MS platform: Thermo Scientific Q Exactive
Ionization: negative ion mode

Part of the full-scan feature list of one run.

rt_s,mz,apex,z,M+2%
785,274.872,1.4e5,-,-
785,98.974,1.9e5,-,-
785,118.993,1.7e5,-,-
786,105.955,7.5e4,-,-
786,512.822,5.5e4,-,-
786,106.025,4.8e4,-,-
786,178.884,4.8e4,-,-
788,119.077,3.7e5,-,-
788,118.051,2.5e5,-,-
788,97.000,2.3e5,-,-
788,148.044,1.1e5,-,-
788,122.025,9.3e4,-,-
788,141.071,6.1e4,-,-
788,130.135,5.7e4,-,-
789,96.938,1.4e5,-,-
789,135.045,9.0e4,-,-
789,156.998,1.5e5,-,-
791,98.974,1.9e5,-,-
792,96.939,2.1e5,-,-
792,334.880,1.4e5,-,-
792,278.949,7.8e4,-,-
793,119.077,3.0e5,-,-
793,390.900,1.8e5,-,-
793,222.098,1.7e5,-,-
793,352.890,1.1e5,-,-
793,510.859,1.1e5,-,-
793,236.903,1.0e5,-,-
793,272.924,8.7e4,-,-
793,432.856,6.8e4,-,-
793,534.804,4.9e4,-,-
793,488.877,4.8e4,-,-
795,304.188,6.2e4,-,-
795,105.955,5.8e4,-,-
796,135.045,1.0e5,-,-
797,164.072,2.9e5,-,-
797,117.075,2.3e5,-,-
797,96.939,1.8e5,-,-
797,122.025,8.9e4,-,-
797,148.044,7.8e4,-,-
798,118.993,2.7e5,-,-
